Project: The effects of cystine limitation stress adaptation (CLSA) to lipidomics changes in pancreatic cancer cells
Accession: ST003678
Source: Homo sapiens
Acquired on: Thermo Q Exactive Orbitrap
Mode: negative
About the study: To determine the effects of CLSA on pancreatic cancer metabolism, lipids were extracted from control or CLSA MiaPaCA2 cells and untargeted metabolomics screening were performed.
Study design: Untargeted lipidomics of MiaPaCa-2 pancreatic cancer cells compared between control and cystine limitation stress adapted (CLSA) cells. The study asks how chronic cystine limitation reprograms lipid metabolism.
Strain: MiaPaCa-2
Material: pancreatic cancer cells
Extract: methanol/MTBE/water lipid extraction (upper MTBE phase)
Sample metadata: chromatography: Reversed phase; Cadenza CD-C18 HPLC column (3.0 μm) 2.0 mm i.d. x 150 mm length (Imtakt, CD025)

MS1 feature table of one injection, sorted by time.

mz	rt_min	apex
373.1130	0.36	7.9e4
215.1657	0.66	5.5e4
437.0234	0.66	5.3e4
553.2498	0.70	9.3e4
376.1702	0.70	6.2e4
579.2669	0.70	5.2e4
445.1717	0.75	8.4e4
593.2829	0.85	7.3e4
489.1976	0.95	7.5e4
299.9193	1.00	1.6e5
232.9318	1.00	1.3e5
187.9426	1.00	1.0e5
591.2669	1.00	6.8e4
256.9553	1.00	5.7e4
159.9764	1.08	9.8e4
189.9219	1.08	7.1e4
145.9245	1.11	1.0e5
285.2073	1.11	6.0e4
415.1230	1.14	5.7e4
307.0025	1.17	5.3e4
501.2346	1.17	5.3e4
561.2565	1.21	5.2e4
289.1659	1.24	5.5e4
563.2358	1.24	5.3e4
563.2720	1.24	5.2e4
256.9554	1.29	5.5e4
577.2878	1.29	5.3e4
517.2290	1.34	5.7e4
501.1970	1.34	5.2e4
551.2705	1.40	6.3e4
399.1664	1.40	5.4e4
152.0362	1.43	6.1e4
378.9187	1.45	7.7e4
566.2479	1.45	6.5e4
326.9042	1.52	6.2e4
448.1827	1.54	6.8e4
395.1927	1.54	5.4e4
515.2135	1.54	5.2e4
363.1301	1.58	8.9e4
371.1348	1.58	5.8e4
401.1454	1.61	6.0e4
336.0939	1.61	5.7e4
233.0670	1.61	5.6e4
207.9317	1.66	1.2e5
431.1557	1.66	9.1e4
249.9783	1.69	3.0e5
299.9193	1.69	1.8e5
159.9765	1.69	1.2e5
189.9323	1.69	1.1e5
241.9966	1.69	9.2e4
189.9219	1.69	9.0e4
469.0293	1.69	8.4e4
260.9163	1.69	7.8e4
451.0390	1.69	6.3e4
297.1346	1.69	5.8e4
443.1925	1.69	5.5e4
519.2079	1.69	5.3e4
419.0328	1.69	5.2e4
172.9419	1.84	5.5e5
706.8168	1.84	4.9e5
286.8618	1.84	4.9e5
197.9638	1.84	1.7e5
288.8586	1.84	1.4e5
213.0387	1.84	1.2e5
312.0951	1.89	5.8e5
298.9431	1.89	3.3e5
276.0348	1.89	1.3e5
371.0960	1.89	1.2e5
141.0568	1.89	7.5e4
183.0053	1.95	5.1e5
223.0981	1.95	4.9e5
197.0825	1.95	3.6e5
203.0833	1.95	3.5e5
317.1609	1.95	3.2e5
189.0775	1.95	2.4e5
145.0627	1.95	2.1e5
180.0674	1.95	2.0e5
167.0721	1.95	1.7e5
166.0517	1.95	1.7e5
385.1120	1.95	1.5e5
219.0880	1.95	1.4e5
375.2030	1.95	1.4e5
377.1822	1.95	1.3e5
443.1545	1.95	1.2e5
371.1716	1.95	1.2e5
415.1602	1.95	1.2e5
165.0201	1.95	9.6e4
157.0878	1.98	5.3e5
154.0155	1.98	5.1e5
303.1451	1.98	4.6e5
161.0827	1.98	4.6e5
231.1241	1.98	4.1e5
463.1614	1.98	3.5e5
217.1086	1.98	3.3e5
242.1766	1.98	3.3e5
207.1032	1.98	3.3e5
247.1189	1.98	3.1e5
287.1503	1.98	3.1e5
179.0721	1.98	2.9e5
233.1032	1.98	2.5e5
313.1295	1.98	2.3e5
305.1608	1.98	2.3e5
203.0932	1.98	2.3e5
347.1716	1.98	2.3e5
155.0723	1.98	2.2e5
195.0433	1.98	2.2e5
168.0310	1.98	2.0e5
307.0957	1.98	2.0e5
343.1766	1.98	2.0e5
205.1086	1.98	1.9e5
151.0409	1.98	1.8e5
331.1766	1.98	1.8e5
327.1451	1.98	1.7e5
277.1293	1.98	1.6e5
225.1137	1.98	1.5e5
293.0799	1.98	1.3e5
361.1874	1.98	1.2e5
321.1559	1.98	1.1e5
297.1347	1.98	9.1e4
349.1871	1.98	6.7e4
289.1659	2.04	6.1e5
215.1293	2.04	6.1e5
249.0229	2.04	5.5e5
271.1553	2.04	3.9e5
169.0878	2.04	3.5e5
213.1139	2.04	3.4e5
203.1296	2.04	3.4e5
197.1553	2.04	3.2e5
313.1660	2.04	2.6e5
255.1242	2.04	2.6e5
152.0362	2.04	2.5e5
291.1450	2.04	2.2e5
488.2382	2.04	2.1e5
329.1611	2.04	2.1e5
285.1344	2.04	1.9e5
311.1502	2.04	1.9e5
357.1922	2.04	1.8e5
183.1396	2.04	1.5e5
321.1112	2.04	1.4e5
183.1034	2.04	1.4e5
309.1120	2.04	1.4e5
355.1764	2.04	1.4e5
353.1374	2.04	1.4e5
150.0027	2.04	1.3e5
252.0735	2.04	1.3e5
325.1428	2.04	1.3e5
534.2274	2.04	1.3e5
387.2031	2.04	1.3e5
345.1922	2.04	1.2e5
335.1264	2.04	1.1e5
371.2079	2.04	1.1e5
293.1162	2.04	6.8e4
445.2450	2.04	5.7e4
269.1395	2.09	6.0e5
245.1396	2.09	4.2e5
431.1716	2.09	4.1e5
257.1397	2.09	3.7e5
185.1190	2.09	3.6e5
447.1350	2.09	3.0e5
491.1924	2.09	2.8e5
217.1449	2.09	2.8e5
299.1504	2.09	2.6e5
275.1501	2.09	2.6e5
255.1604	2.09	2.2e5
269.1757	2.09	2.0e5
285.1708	2.09	2.0e5
216.9376	2.09	1.8e5
351.1219	2.09	1.8e5
315.1817	2.09	1.7e5
170.8341	2.09	1.7e5
303.1815	2.09	1.6e5
295.0956	2.09	1.5e5
148.9505	2.09	1.4e5
305.1972	2.09	1.3e5
365.1374	2.09	1.2e5
287.1866	2.15	5.9e5
229.1448	2.15	5.6e5
274.0002	2.15	5.4e5
785.4789	2.15	4.4e5
199.1346	2.15	3.8e5
307.1765	2.15	3.7e5
301.1658	2.15	2.8e5
283.1917	2.15	2.6e5
209.1553	2.15	2.6e5
259.1550	2.15	2.2e5
425.1589	2.15	2.0e5
297.1710	2.15	2.0e5
412.2193	2.15	1.9e5
283.1552	2.15	1.9e5
381.1327	2.15	1.8e5
285.2073	2.15	1.8e5
289.1214	2.15	1.7e5
323.0906	2.15	1.6e5
223.1343	2.15	1.4e5
231.1605	2.15	1.3e5
367.1166	2.15	1.1e5
319.1764	2.15	1.1e5
265.1443	2.15	1.1e5
311.0906	2.15	1.0e5
281.1396	2.15	8.9e4
373.2237	2.15	8.6e4
341.1976	2.15	7.2e4
357.2286	2.15	5.5e4
399.2028	2.15	5.5e4
385.2238	2.15	5.4e4
197.1190	2.15	5.3e4
402.0069	2.20	6.0e5
227.1294	2.20	5.9e5
267.1602	2.20	3.4e5
193.0876	2.20	3.0e5
191.1086	2.20	1.4e5
331.2130	2.20	1.3e5
343.2130	2.20	1.3e5
214.1536	2.20	8.8e4
297.2075	2.20	8.6e4
327.2182	2.20	8.1e4
359.2082	2.20	8.1e4
211.1346	2.26	3.2e5
195.1396	2.26	2.3e5
365.1612	2.26	2.2e5
407.1695	2.26	1.7e5
280.1557	2.26	1.6e5
311.9749	2.26	1.3e5
339.1817	2.26	1.2e5
405.2137	2.26	8.4e4
186.0859	2.26	8.3e4
327.1818	2.26	7.4e4
201.1503	2.31	4.6e5
325.1661	2.31	1.6e5
235.1707	2.31	1.4e5
531.2373	2.31	1.3e5
301.2023	2.31	1.2e5
420.1967	2.31	9.8e4
281.1759	2.31	8.5e4
329.2338	2.31	8.5e4
245.1760	2.31	7.8e4
389.2189	2.31	7.7e4
499.1716	2.37	5.9e5
316.9483	2.37	5.1e5
384.9358	2.37	3.6e5
419.2304	2.37	2.6e5
452.9233	2.37	2.3e5
288.1720	2.37	1.4e5
311.2231	2.37	1.4e5
497.3486	2.37	1.3e5
378.9185	2.37	1.1e5
433.1408	2.37	1.0e5
230.9865	2.37	1.0e5
311.1865	2.37	9.3e4
243.1967	2.42	4.3e5
243.1603	2.42	3.7e5
255.1968	2.42	3.6e5
219.1031	2.42	8.5e4
249.1498	2.42	8.4e4
396.2525	2.48	4.1e5
293.1397	2.48	4.1e5
299.1867	2.48	3.6e5
208.0985	2.48	3.4e5
225.1502	2.48	3.1e5
239.0677	2.48	2.3e5
313.2388	2.48	1.8e5
335.2079	2.48	1.6e5
315.1090	2.48	1.6e5
321.1702	2.48	1.3e5
269.0644	2.48	1.0e5
591.2662	2.48	1.0e5
535.2393	2.48	1.0e5
563.2724	2.48	9.3e4
189.9323	2.48	9.1e4
437.0235	2.48	8.5e4
325.2389	2.48	8.3e4
249.0982	2.48	7.5e4
241.1813	2.51	3.7e5
447.1878	2.51	2.2e5
271.1916	2.51	2.0e5
241.0109	2.51	1.9e5
257.2125	2.51	1.8e5
521.2605	2.51	1.7e5
553.2497	2.51	1.6e5
227.1658	2.51	1.6e5
505.2291	2.51	1.5e5
445.2084	2.51	1.3e5
437.2036	2.51	1.2e5
519.2449	2.51	1.2e5
459.1874	2.51	1.1e5
419.1564	2.51	1.1e5
505.2660	2.51	1.1e5
431.2293	2.51	1.1e5
517.2289	2.51	1.1e5
385.1507	2.51	1.1e5
415.1613	2.51	1.0e5
577.2877	2.51	9.8e4
391.0017	2.51	9.1e4
593.2825	2.51	8.8e4
433.1721	2.54	2.0e5
239.1656	2.54	1.9e5
230.9562	2.54	1.6e5
302.1876	2.54	1.5e5
549.2553	2.54	1.3e5
223.0204	2.54	1.2e5
164.9578	2.54	1.1e5
462.2841	2.54	1.0e5
461.2398	2.54	1.0e5
473.2030	2.54	9.4e4
313.2023	2.54	8.6e4
545.2234	2.54	8.5e4
361.2234	2.54	7.7e4
394.8916	2.54	5.6e4
491.2138	2.59	2.0e5
329.1245	2.59	2.0e5
349.1507	2.59	1.6e5
461.2033	2.59	1.4e5
411.2869	2.59	1.3e5
405.2286	2.59	1.2e5
533.2603	2.59	1.2e5
421.2087	2.59	1.2e5
267.1966	2.59	1.1e5
355.0202	2.59	1.1e5
435.2240	2.59	9.8e4
503.2131	2.59	9.6e4
407.1564	2.59	8.6e4
264.9345	2.59	8.6e4
393.1923	2.62	3.5e5
297.1532	2.62	1.4e5
421.1721	2.62	1.2e5
465.1980	2.62	1.1e5
429.2136	2.62	9.8e4
459.2239	2.62	9.3e4
216.0963	2.62	8.1e4
159.0307	2.62	7.8e4
505.1922	2.62	7.3e4
172.0988	2.62	7.1e4
157.1242	2.67	1.8e5
307.1588	2.67	1.2e5
247.1706	2.67	8.4e4
363.1303	2.67	8.1e4
465.2523	2.67	7.9e4
257.1761	2.69	3.9e5
229.1812	2.69	3.2e5
387.2182	2.69	2.9e5
277.1446	2.69	2.4e5
260.1503	2.69	1.8e5
306.1562	2.69	1.1e5
380.1565	2.69	1.0e5
595.2983	2.69	9.7e4
357.1190	2.69	5.4e4
159.9733	2.74	2.9e5
428.9611	2.74	2.3e5
161.9704	2.74	2.1e5
377.9639	2.74	1.3e5
343.1707	2.74	1.2e5
334.1147	2.74	1.1e5
489.1980	2.74	9.6e4
454.1934	2.74	7.8e4
190.9292	2.78	3.3e5
426.9641	2.78	2.3e5
315.2544	2.78	2.3e5
159.9765	2.78	1.9e5
171.1399	2.78	9.1e4
152.0362	2.78	7.7e4
283.0802	2.83	1.5e5
258.9161	2.83	8.8e4
412.3185	2.83	7.7e4
555.3038	2.87	1.4e5
315.2181	2.87	1.2e5
394.9763	2.87	9.2e4
519.0272	2.87	5.2e4
422.1669	2.90	8.7e4
288.2183	2.90	7.9e4
567.2669	2.90	5.5e4
168.9901	2.90	5.1e4
498.2629	2.93	4.1e5
311.1690	2.93	3.9e5
255.1160	2.93	1.2e5
291.1604	2.93	8.4e4
496.2041	2.93	7.6e4
554.2473	2.93	5.2e4
309.1745	2.97	2.3e5
552.2718	2.97	6.8e4
437.0236	2.97	6.5e4
482.1883	2.97	5.6e4
351.0089	2.97	5.5e4
265.9507	2.97	5.4e4
166.9944	2.97	5.4e4
221.1552	3.00	4.4e5
204.9572	3.00	1.8e5
305.0233	3.00	8.0e4
443.1544	3.00	7.6e4
481.3538	3.00	6.5e4
241.9967	3.00	5.8e4
415.1610	3.00	5.7e4
419.2443	3.04	1.1e5
416.3023	3.04	9.0e4
396.1514	3.04	8.7e4
619.2926	3.04	8.1e4
421.2269	3.04	7.9e4
434.2376	3.04	7.7e4
255.0263	3.04	7.0e4
207.9317	3.04	6.6e4
287.2229	3.04	6.3e4
